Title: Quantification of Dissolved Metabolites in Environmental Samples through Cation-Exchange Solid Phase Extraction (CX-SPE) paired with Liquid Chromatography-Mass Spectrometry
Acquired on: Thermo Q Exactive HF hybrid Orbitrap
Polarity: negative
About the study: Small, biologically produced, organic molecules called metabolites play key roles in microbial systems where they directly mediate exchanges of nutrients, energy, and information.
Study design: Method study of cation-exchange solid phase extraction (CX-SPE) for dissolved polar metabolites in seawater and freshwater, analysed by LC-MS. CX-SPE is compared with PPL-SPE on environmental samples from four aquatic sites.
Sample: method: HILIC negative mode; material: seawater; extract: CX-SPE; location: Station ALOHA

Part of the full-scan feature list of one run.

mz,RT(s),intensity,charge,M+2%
146.054,260,6.8e4,-,-
178.073,260,6.6e4,-,-
170.046,260,6.6e4,-,-
187.073,260,5.9e4,-,-
66.017,260,5.6e4,-,-
215.093,260,5.5e4,-,-
115.050,260,5.2e4,-,-
251.105,260,5.1e4,-,-
240.089,260,4.9e4,-,-
132.039,260,4.9e4,-,-
257.116,260,4.9e4,-,-
126.055,260,4.8e4,-,-
226.073,260,4.6e4,-,-
214.109,260,4.6e4,-,-
132.019,260,4.5e4,-,-
119.034,261,6.4e4,-,-
167.053,262,1.2e5,-,-
213.007,262,6.2e4,-,-
194.046,262,5.8e4,-,-
181.991,262,5.4e4,-,-
122.035,263,2.6e5,-,-
61.115,264,1.9e5,-,-
238.128,264,7.3e4,-,-
211.280,264,6.3e4,-,-
114.935,265,3.6e5,-,-
167.053,266,1.4e5,-,-
165.981,266,9.1e4,-,-
108.995,266,7.5e4,-,-
139.998,267,1.8e5,-,-
185.154,267,4.5e4,-,-
297.154,268,7.1e4,-,-
420.171,268,6.9e4,-,-
227.224,268,6.8e4,-,-
378.146,268,6.7e4,-,-
158.126,268,5.0e4,-,-
125.035,269,9.0e4,-,-
136.862,269,6.1e4,-,-
165.041,269,6.0e4,-,-
155.946,269,4.8e4,-,-
208.002,270,6.2e4,-,-
61.027,270,5.9e4,-,-
114.935,271,3.8e5,-,-
212.019,272,6.6e4,-,-
162.959,272,5.6e4,-,-
104.024,273,1.3e5,-,-
109.051,273,1.0e5,-,-
84.044,273,7.4e4,-,-
176.057,273,6.7e4,-,-
199.098,273,5.0e4,-,-
154.025,273,4.9e4,-,-
166.014,273,4.9e4,-,-
66.017,273,4.6e4,-,-
68.013,274,3.5e5,-,-
124.051,274,3.1e5,-,-
122.035,274,2.8e5,-,-
138.066,274,2.3e5,-,-
177.078,274,2.3e5,-,-
123.067,274,1.8e5,-,-
162.078,274,1.7e5,-,-
134.071,274,1.6e5,-,-
61.017,274,1.3e5,-,-
111.019,274,1.2e5,-,-
204.089,274,9.1e4,-,-
137.046,274,7.8e4,-,-
74.024,275,1.2e5,-,-
142.040,275,1.0e5,-,-
211.074,275,6.5e4,-,-
189.089,275,6.5e4,-,-
241.085,275,6.1e4,-,-
170.046,275,5.3e4,-,-
193.073,275,5.0e4,-,-
242.105,275,4.5e4,-,-
207.066,275,5.2e4,-,-
210.041,275,5.2e4,-,-
205.007,276,1.2e5,-,-
286.913,276,8.0e4,-,-
235.098,276,6.6e4,-,-
226.018,276,4.9e4,-,-
114.935,277,3.7e5,-,-
123.901,277,1.2e5,-,-
227.105,277,9.2e4,-,-
197.083,277,4.9e4,-,-
210.932,278,9.4e4,-,-
223.018,278,6.6e4,-,-
199.062,280,5.9e4,-,-
61.003,280,5.8e4,-,-
193.494,281,8.5e4,-,-
208.934,282,2.1e5,-,-
232.925,282,1.1e5,-,-
61.027,282,7.2e4,-,-
221.082,282,4.5e4,-,-
261.097,283,2.4e5,-,-
265.896,284,3.4e5,-,-
229.001,284,2.3e5,-,-
272.019,284,1.6e5,-,-
188.990,284,1.1e5,-,-
229.993,285,1.1e5,-,-
275.093,285,6.0e4,-,-
221.155,286,6.2e4,-,-
131.035,287,2.1e5,-,-
173.957,287,9.6e4,-,-
207.050,287,4.8e4,-,-
174.954,288,6.8e4,-,-
167.053,289,1.4e5,-,-
214.018,289,6.2e4,-,-
194.940,289,5.5e4,-,-
260.130,290,6.3e4,-,-
269.042,290,5.6e4,-,-
269.104,290,4.6e4,-,-
61.017,290,1.0e5,-,-
115.026,290,5.2e4,-,-
170.082,291,4.4e4,-,-
228.034,292,4.5e4,-,-
139.032,293,9.6e4,-,-
156.988,295,9.7e4,-,-
281.249,295,5.6e4,-,-
226.018,295,5.5e4,-,-
210.059,296,2.1e5,-,-
124.051,296,2.1e5,-,-
61.027,296,5.8e4,-,-
141.001,297,1.5e5,-,-
89.013,297,1.5e5,-,-
212.018,297,7.5e4,-,-
224.803,297,6.6e4,-,-
228.205,297,4.8e4,-,-
119.946,297,4.4e4,-,-
284.268,298,3.3e5,1,-
229.018,298,1.6e5,-,-
91.021,298,1.3e5,-,-
313.932,298,1.1e5,-,-
61.003,298,8.8e4,-,-
157.011,298,4.7e4,-,-
235.954,299,3.6e5,-,-
133.059,300,1.1e5,-,-
140.985,300,6.3e4,-,-
169.052,302,1.0e5,-,-
100.003,302,5.2e4,-,-
93.008,303,2.6e5,-,-
61.115,303,2.0e5,-,-
316.740,303,1.9e5,-,-
61.017,303,1.3e5,-,-
135.056,303,1.1e5,-,-
131.043,303,8.3e4,-,-
187.073,303,5.9e4,-,-
146.054,303,5.8e4,-,-
132.039,303,5.6e4,-,-
189.078,304,2.5e5,-,-
123.067,304,1.9e5,-,-
119.061,304,1.7e5,-,-
227.220,304,7.2e4,-,-
101.023,304,6.8e4,-,-
94.029,305,3.8e5,-,-
150.067,305,2.8e5,-,-
185.083,305,1.7e5,-,-
61.861,305,1.4e5,-,-
173.046,305,1.2e5,-,-
318.738,305,9.3e4,-,-
215.838,305,7.8e4,-,-
198.078,305,3.2e5,-,-
175.062,305,2.8e5,-,-
107.024,305,2.7e5,-,-
116.024,305,2.6e5,-,-
101.060,305,2.6e5,-,-
146.072,305,2.2e5,-,-
225.089,305,1.9e5,-,-
184.062,305,1.8e5,-,-
210.078,305,1.8e5,-,-
161.083,305,1.7e5,-,-
190.073,305,1.7e5,-,-
216.089,305,1.5e5,-,-
201.078,305,1.2e5,-,-
228.089,305,9.5e4,-,-
191.093,305,9.0e4,-,-
61.027,305,7.8e4,-,-
123.019,305,7.5e4,-,-
159.030,305,5.2e4,-,-
177.078,306,2.2e5,-,-
62.113,306,1.5e5,-,-
61.861,306,1.5e5,-,-
133.040,306,1.4e5,-,-
188.057,306,1.2e5,-,-
337.331,306,1.0e5,-,-
117.045,306,9.8e4,-,-
240.089,306,8.9e4,-,-
243.100,306,8.8e4,-,-
147.030,306,8.6e4,-,-
230.105,306,8.1e4,-,-
255.100,306,8.0e4,-,-
62.000,306,7.9e4,-,-
199.062,306,5.8e4,-,-
186.905,307,1.4e5,-,-
260.130,307,4.9e4,-,-
62.022,308,7.6e4,-,-
205.073,308,6.3e4,-,-
134.059,309,1.1e5,-,-
203.093,309,9.3e4,-,-
176.057,309,8.4e4,-,-
200.058,309,7.6e4,-,-
115.920,309,6.2e4,-,-
249.977,310,3.6e5,-,-
